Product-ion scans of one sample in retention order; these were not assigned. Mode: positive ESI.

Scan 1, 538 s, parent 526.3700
184.032(34)
185.009(14)
186.009(7)
506.403(4)
507.311(42)
508.291(100)

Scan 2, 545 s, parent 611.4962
317.056(26)
355.046(32)
356.085(26)
417.256(77)
418.322(100)
551.314(25)
553.432(21)
554.889(19)
558.303(59)
576.300(27)
579.415(56)
593.428(98)
594.348(57)
595.103(16)

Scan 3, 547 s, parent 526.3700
104.107(39)
105.110(12)
184.073(100)
185.076(38)
186.077(27)
508.366(11)
526.376(34)

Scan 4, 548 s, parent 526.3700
184.057(24)
185.051(10)
185.998(7)
506.394(4)
507.381(16)
508.350(100)

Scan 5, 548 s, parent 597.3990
219.107(100)
524.042(4)
565.319(6)
579.284(6)
580.182(10)

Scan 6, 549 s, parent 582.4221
104.106(17)
133.086(4)
208.130(3)
283.262(100)
297.122(4)
353.189(4)
354.189(10)
526.230(7)

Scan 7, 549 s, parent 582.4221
283.220(28)
353.178(6)
354.134(4)
441.811(4)
497.235(4)
523.538(5)
524.278(39)
525.209(12)
526.141(49)
527.158(8)
546.411(5)
550.438(4)
564.284(15)
565.334(100)

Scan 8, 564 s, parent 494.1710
104.107(4)
128.971(3)
130.915(4)
159.889(4)
184.073(6)
283.262(100)
286.983(4)
355.958(4)
450.348(8)

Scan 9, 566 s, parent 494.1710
283.265(15)
434.348(5)
449.548(5)
475.498(15)
476.401(22)
477.353(100)

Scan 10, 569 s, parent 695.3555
311.360(10)
355.789(11)
453.219(26)
578.626(11)
595.434(14)
621.439(22)
634.752(22)
635.469(26)
636.804(21)
637.413(100)
659.369(19)
665.674(16)
677.336(33)
678.310(11)

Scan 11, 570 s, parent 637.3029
200.060(5)
336.981(19)
363.183(3)
393.022(53)
413.068(8)
449.150(5)
469.045(14)
525.137(18)
581.191(100)

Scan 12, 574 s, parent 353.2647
110.982(22)
163.168(24)
165.163(25)
172.159(31)
193.239(21)
194.983(23)
197.014(23)
218.214(23)
220.225(45)
268.998(27)
271.009(27)
279.301(65)
335.378(100)
350.171(32)

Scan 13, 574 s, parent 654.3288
329.096(8)
330.098(8)
409.062(11)
410.065(7)
541.157(12)
542.159(44)
597.218(14)
598.221(100)
637.302(46)

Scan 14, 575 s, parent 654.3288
542.209(6)
569.209(3)
597.088(11)
598.134(70)
599.197(4)
637.205(100)

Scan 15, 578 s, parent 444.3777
285.249(14)
328.204(16)
341.115(100)
359.159(14)
363.143(13)
384.044(29)
385.031(13)
386.312(83)
387.193(13)
408.770(22)
411.717(13)
426.434(71)
427.433(20)
434.848(26)

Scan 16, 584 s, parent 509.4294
154.021(29)
180.972(4)
240.101(3)
356.211(100)
357.240(6)
449.327(5)
478.368(26)
479.360(3)
491.275(8)

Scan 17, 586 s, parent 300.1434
81.030(12)
106.047(15)
154.001(9)
167.139(13)
170.067(8)
202.192(8)
208.007(13)
215.217(8)
240.193(12)
240.954(13)
258.275(9)
281.215(19)
282.821(100)
285.106(50)

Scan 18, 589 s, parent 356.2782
81.118(18)
96.062(6)
123.037(100)
128.943(7)
140.119(67)
256.299(10)
266.107(11)
282.249(7)
288.283(5)
299.358(7)
320.335(5)
324.341(14)
325.197(5)
339.372(6)

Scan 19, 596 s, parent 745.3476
184.076(23)
235.167(9)
625.485(21)
629.316(9)
644.744(12)
660.281(31)
663.328(30)
685.335(27)
686.643(24)
687.301(100)
688.241(8)
701.142(9)
727.230(41)
728.562(24)

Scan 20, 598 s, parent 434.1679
236.986(36)
385.003(100)
416.362(5)
417.011(19)

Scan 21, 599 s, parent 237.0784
71.074(13)
95.094(14)
104.092(100)
105.030(37)
110.119(13)
113.153(9)
121.038(9)
140.091(8)
160.054(24)
164.080(27)
167.138(26)
172.145(28)
196.149(15)
219.233(81)

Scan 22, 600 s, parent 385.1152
147.065(3)
149.045(9)
163.060(100)
181.071(13)
237.079(4)
281.051(27)
297.045(5)
299.061(12)
385.117(3)

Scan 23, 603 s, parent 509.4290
154.025(29)
356.201(100)
357.223(3)
449.098(13)
478.335(32)
491.418(10)

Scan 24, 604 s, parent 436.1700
128.954(6)
141.108(5)
144.969(4)
151.973(4)
163.060(14)
165.057(7)
237.079(82)
238.079(32)
239.075(100)
314.734(4)
394.468(5)
394.677(4)
418.369(8)
420.995(5)

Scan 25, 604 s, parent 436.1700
237.120(17)
238.208(6)
239.165(22)
376.199(4)
386.267(5)
387.090(100)
417.461(9)
418.447(33)
419.188(22)

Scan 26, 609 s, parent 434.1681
117.071(5)
128.953(6)
163.060(14)
231.978(4)
237.079(100)
240.232(9)
277.163(4)
295.976(4)
307.688(5)
415.353(7)
416.357(11)
418.180(4)

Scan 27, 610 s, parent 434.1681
237.143(37)
321.369(4)
344.958(3)
374.242(6)
385.032(100)
415.360(19)
416.373(20)
417.186(24)

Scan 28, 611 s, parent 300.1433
106.050(22)
154.053(37)
199.969(15)
210.123(63)
214.853(28)
224.957(34)
242.281(13)
257.020(24)
258.177(10)
268.121(12)
270.932(24)
272.140(13)
282.137(59)
283.138(100)

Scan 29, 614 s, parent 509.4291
123.036(3)
154.073(25)
356.244(100)
357.258(5)
478.436(24)
491.393(12)

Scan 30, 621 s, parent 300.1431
104.102(15)
105.923(25)
109.088(18)
159.167(13)
214.856(19)
216.069(16)
226.017(20)
230.121(10)
240.166(15)
241.141(16)
242.072(17)
243.069(19)
272.343(14)
283.205(100)

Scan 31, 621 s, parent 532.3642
115.887(26)
144.126(27)
182.068(34)
219.120(30)
222.832(33)
335.934(28)
378.258(100)
474.372(33)
474.411(36)
481.043(32)
497.275(31)

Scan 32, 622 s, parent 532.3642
211.098(12)
369.179(10)
378.263(17)
379.204(13)
415.069(16)
446.747(14)
447.543(12)
473.235(21)
474.322(12)
495.586(15)
496.448(35)
513.332(25)
514.383(100)
515.285(33)

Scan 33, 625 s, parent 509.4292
154.080(34)
356.205(100)
357.223(4)
477.538(4)
478.296(28)
491.301(11)

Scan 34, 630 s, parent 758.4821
120.966(12)
146.981(9)
164.920(10)
184.073(100)
374.206(15)
385.274(21)
407.254(13)
437.734(6)
505.232(23)
575.427(74)
699.418(21)
699.916(21)
700.932(5)
706.605(5)

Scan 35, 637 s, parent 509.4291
154.085(29)
356.198(100)
393.243(3)
459.278(3)
477.389(4)
478.359(25)
491.447(12)

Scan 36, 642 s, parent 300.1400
108.041(10)
184.956(8)
190.090(16)
199.023(19)
214.106(22)
214.878(20)
223.179(21)
229.181(8)
240.915(13)
258.094(11)
264.182(13)
269.182(9)
282.146(42)
283.238(100)

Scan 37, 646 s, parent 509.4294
154.057(33)
356.249(100)
357.295(4)
477.356(3)
478.359(27)
491.367(10)

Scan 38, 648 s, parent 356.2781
123.030(100)
124.110(3)
140.135(96)
154.121(19)
199.177(14)
268.009(4)
295.993(4)
297.119(8)
299.090(9)
310.202(5)
325.255(5)
328.392(4)
339.322(7)
340.250(3)

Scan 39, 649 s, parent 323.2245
111.099(15)
137.122(17)
139.058(9)
172.116(9)
221.191(9)
236.136(8)
249.238(11)
262.978(15)
277.203(15)
281.026(100)
286.969(32)
299.012(8)
305.144(77)
306.120(20)

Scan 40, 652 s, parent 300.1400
115.849(19)
182.111(22)
205.953(40)
211.213(13)
228.280(51)
245.226(42)
254.196(35)
265.193(64)
272.039(33)
283.202(100)

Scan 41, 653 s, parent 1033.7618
250.091(10)
627.132(10)
721.410(7)
746.484(10)
917.536(7)
948.385(7)
949.204(9)
951.398(8)
952.415(9)
973.483(8)
974.359(7)
975.572(20)
997.653(100)
998.679(32)

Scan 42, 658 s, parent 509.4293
123.075(4)
154.134(26)
356.261(100)
357.253(5)
478.332(29)
490.805(3)
491.484(4)

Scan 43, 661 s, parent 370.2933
81.070(6)
95.069(5)
98.099(7)
123.010(87)
154.060(33)
161.205(5)
199.158(20)
217.101(8)
243.199(4)
311.387(7)
314.297(4)
324.396(4)
339.222(9)
370.288(100)

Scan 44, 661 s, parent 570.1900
371.109(12)
372.001(9)
372.995(23)
477.323(5)
520.980(100)
551.385(3)
552.699(6)
553.398(6)

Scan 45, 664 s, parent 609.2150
211.135(6)
330.207(5)
495.305(15)
523.588(8)
524.525(5)
527.099(13)
549.001(7)
549.882(7)
551.101(22)
573.447(24)
577.417(13)
590.490(14)
591.444(100)
592.436(24)

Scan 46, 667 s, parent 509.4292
154.041(30)
356.229(100)
357.352(7)
449.312(4)
451.312(3)
478.398(32)
491.280(6)

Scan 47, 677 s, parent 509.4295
154.050(34)
356.212(100)
357.172(8)
478.333(24)
491.367(6)

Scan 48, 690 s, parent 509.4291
154.067(30)
356.224(100)
357.245(4)
478.336(34)
479.452(3)
491.337(5)

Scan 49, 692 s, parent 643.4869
339.219(24)
341.233(100)
475.309(16)
557.338(12)
558.539(24)
561.296(65)
581.290(13)
583.415(26)
584.366(15)
585.402(27)
607.463(32)
611.437(45)
625.382(12)
626.659(34)

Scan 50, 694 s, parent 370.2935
72.088(4)
81.065(8)
95.056(5)
98.089(12)
123.022(100)
139.077(3)
154.085(39)
161.109(4)
199.045(27)
217.230(6)
243.154(6)
311.278(12)
339.277(5)

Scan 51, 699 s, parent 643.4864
99.879(86)
129.164(82)
129.957(87)
146.950(87)
184.072(97)
185.212(79)
260.084(88)
321.005(95)
356.036(95)
378.689(100)
410.193(84)
551.325(71)
552.085(85)

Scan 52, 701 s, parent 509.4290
123.084(4)
154.060(27)
356.210(100)
357.309(5)
478.341(26)
491.314(6)

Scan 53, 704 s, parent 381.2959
117.080(1)
128.953(4)
140.896(1)
173.096(2)
191.178(1)
207.163(1)
291.131(1)
309.887(2)
362.367(2)
381.294(100)

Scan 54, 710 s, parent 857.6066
521.277(21)
739.280(73)
741.455(37)
770.520(20)
772.343(79)
773.280(20)
780.622(32)
796.424(26)
798.301(25)
799.244(100)
801.538(59)
817.420(20)
839.569(59)
843.383(33)

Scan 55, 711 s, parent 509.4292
154.035(26)
223.019(5)
237.009(14)
237.989(14)
279.114(3)
356.165(100)
357.308(3)
451.112(4)
452.997(25)
454.081(4)
459.147(6)
460.061(62)
478.351(26)
491.418(5)

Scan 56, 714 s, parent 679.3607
200.170(9)
256.289(7)
561.467(6)
563.262(10)
594.496(9)
618.195(14)
619.345(88)
620.109(16)
621.348(72)
635.575(14)
643.421(7)
653.699(7)
661.335(43)
662.389(100)

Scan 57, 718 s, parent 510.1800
237.056(13)
238.067(6)
239.065(13)
461.063(100)

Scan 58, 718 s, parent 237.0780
81.038(7)
94.946(7)
104.111(100)
105.024(19)
120.945(12)
125.093(22)
164.047(15)
179.157(10)
180.231(15)
196.017(17)
218.119(11)
219.280(45)
220.012(16)
223.232(13)

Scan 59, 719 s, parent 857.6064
557.468(21)
683.377(34)
715.424(37)
741.307(22)
766.501(30)
771.696(24)
772.655(22)
775.406(34)
783.252(24)
797.184(86)
799.209(100)
799.965(20)
813.260(31)
821.321(48)

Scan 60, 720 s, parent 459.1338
149.045(3)
163.060(19)
221.084(12)
237.079(100)
281.051(6)
355.069(11)

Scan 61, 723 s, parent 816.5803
327.151(33)
429.137(7)
541.253(56)
557.186(32)
559.258(5)
651.262(6)
669.211(28)
687.268(14)
797.798(4)
799.344(100)

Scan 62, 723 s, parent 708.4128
93.977(34)
95.887(29)
104.107(28)
134.115(30)
134.135(30)
168.871(29)
206.018(36)
261.118(34)
306.340(27)
494.187(30)
589.313(30)
621.305(83)
623.406(100)
626.415(36)

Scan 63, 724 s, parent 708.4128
262.316(8)
455.333(10)
620.094(12)
621.248(100)
623.205(60)
626.333(22)
627.221(31)
648.378(13)
649.321(10)
650.216(26)
664.982(10)
673.534(8)
690.692(20)
691.445(12)

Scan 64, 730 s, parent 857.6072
327.147(35)
683.356(33)
739.132(30)
741.339(44)
759.407(36)
772.336(47)
775.330(43)
776.093(28)
798.392(46)
799.398(100)
812.669(40)
825.326(28)
828.533(41)
839.559(85)

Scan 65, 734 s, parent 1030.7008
327.168(34)
429.193(21)
541.300(73)
557.205(29)
643.306(18)
669.293(12)
753.373(5)
755.416(100)
771.320(60)
773.337(9)
865.388(23)
883.412(50)
901.542(8)
1013.427(47)

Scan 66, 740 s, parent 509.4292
123.047(3)
154.058(30)
238.198(3)
356.277(100)
357.358(7)
460.228(10)
478.357(32)

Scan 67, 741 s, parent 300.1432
81.010(9)
113.145(9)
164.891(11)
198.931(18)
214.921(28)
216.996(39)
240.148(44)
241.285(23)
255.226(20)
257.151(50)
258.076(13)
283.211(100)
291.172(49)

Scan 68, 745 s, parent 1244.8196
327.168(24)
429.131(23)
541.298(51)
557.198(17)
643.302(26)
755.406(98)
771.325(38)
857.490(16)
883.434(24)
969.527(100)
985.400(40)
1079.517(21)
1097.574(39)
1227.791(15)

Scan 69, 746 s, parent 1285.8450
683.470(50)
755.581(22)
771.330(41)
921.185(23)
969.536(57)
1095.519(25)
1169.270(32)
1200.304(26)
1201.353(22)
1226.302(27)
1227.303(25)
1242.111(18)
1263.104(26)
1267.811(100)

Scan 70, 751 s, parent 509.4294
123.018(3)
154.050(29)
356.225(100)
449.184(5)
460.180(4)
478.372(26)
491.379(4)

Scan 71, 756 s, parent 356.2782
84.019(7)
123.024(100)
140.121(95)
154.156(29)
181.038(5)
185.216(6)
199.104(12)
249.157(20)
269.172(7)
282.261(5)
295.954(9)
297.114(10)
299.048(10)
339.367(10)

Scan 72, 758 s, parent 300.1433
81.062(36)
141.045(14)
183.091(33)
200.250(19)
214.843(24)
240.229(50)
241.065(39)
242.083(40)
243.863(23)
258.097(16)
264.047(41)
268.127(28)
282.284(73)
283.278(100)

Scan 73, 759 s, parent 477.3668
249.297(6)
343.370(6)
358.222(8)
374.359(6)
392.936(14)
417.166(23)
419.133(20)
431.207(18)
433.512(7)
441.307(12)
445.389(10)
459.360(48)
460.258(100)
477.362(30)

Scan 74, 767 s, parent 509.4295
154.113(28)
356.281(100)
357.361(8)
478.370(27)
479.427(6)
491.456(4)
492.345(5)

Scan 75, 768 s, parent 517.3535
179.171(5)
331.162(45)
391.188(21)
432.076(12)
432.819(7)
449.348(7)
456.885(8)
459.173(11)
467.272(18)
473.502(5)
481.391(12)
485.399(10)
499.418(100)
500.393(7)

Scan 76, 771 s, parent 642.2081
95.099(8)
169.048(8)
223.064(11)
237.079(61)
266.997(13)
281.051(29)
285.010(15)
341.017(13)
343.220(12)
355.069(100)
415.979(9)
480.328(9)
561.479(8)
607.789(8)

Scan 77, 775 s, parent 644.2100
223.058(9)
224.992(8)
355.114(14)
356.043(12)
356.997(30)
371.033(25)
372.128(11)
373.072(38)
445.109(7)
446.115(10)
447.100(16)
594.084(14)
595.020(100)
609.106(18)

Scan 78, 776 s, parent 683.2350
431.160(8)
512.297(8)
585.420(6)
594.897(37)
595.861(14)
598.558(7)
599.173(8)
600.842(14)
622.805(9)
623.439(18)
624.362(8)
625.321(100)
665.535(20)
666.468(13)

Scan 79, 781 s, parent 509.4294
123.076(4)
154.052(27)
356.173(100)
357.229(5)
478.275(25)
491.316(5)
492.438(6)

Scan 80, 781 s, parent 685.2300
343.117(5)
467.989(5)
560.231(5)
570.194(7)
596.972(6)
600.221(16)
601.127(5)
603.220(4)
624.770(13)
625.446(18)
627.193(100)
649.451(5)
667.377(23)
668.432(42)

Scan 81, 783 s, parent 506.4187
419.295(100)
420.835(6)
447.174(3)
488.363(25)
489.424(5)

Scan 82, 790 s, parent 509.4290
154.046(33)
356.183(100)
357.266(4)
478.361(29)
479.240(4)
491.342(4)
492.323(12)

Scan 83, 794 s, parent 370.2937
95.110(4)
98.061(6)
123.016(78)
135.057(5)
147.135(5)
154.164(35)
161.113(6)
199.179(21)
217.146(7)
244.284(5)
311.278(6)
339.322(7)
352.376(4)
370.299(100)

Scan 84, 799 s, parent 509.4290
123.041(3)
154.078(40)
356.203(100)
357.304(7)
451.404(4)
478.328(35)
479.391(6)
491.359(4)
492.388(6)

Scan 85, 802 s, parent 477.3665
275.266(23)
315.128(13)
337.181(43)
359.273(18)
361.433(29)
417.220(18)
418.024(20)
432.829(16)
436.462(11)
442.186(10)
445.356(13)
459.480(100)
460.487(72)
469.227(14)

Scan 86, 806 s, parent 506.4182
250.252(69)
252.269(100)
341.857(51)
488.479(69)

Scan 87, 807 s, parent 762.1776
147.065(35)
149.044(55)
163.061(16)
164.920(18)
184.073(47)
221.083(35)
237.080(18)
281.053(14)
400.984(27)
460.947(21)
461.203(26)
462.207(30)
534.968(100)
703.413(16)

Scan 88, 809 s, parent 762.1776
711.000(45)
726.097(15)
727.021(100)

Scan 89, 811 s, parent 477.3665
295.125(16)
331.863(22)
337.210(65)
391.991(31)
393.328(18)
404.346(13)
415.165(21)
417.129(35)
419.230(46)
423.282(17)
445.357(21)
459.325(93)
460.269(100)
461.175(18)

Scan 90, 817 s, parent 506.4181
417.505(3)
418.669(14)
419.299(100)
421.031(4)
488.532(18)
489.458(4)

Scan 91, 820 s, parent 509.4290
123.054(3)
154.024(25)
356.172(100)
357.250(6)
478.323(27)

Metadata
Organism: Homo sapiens
Acquired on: LTQ Velos ETD
Run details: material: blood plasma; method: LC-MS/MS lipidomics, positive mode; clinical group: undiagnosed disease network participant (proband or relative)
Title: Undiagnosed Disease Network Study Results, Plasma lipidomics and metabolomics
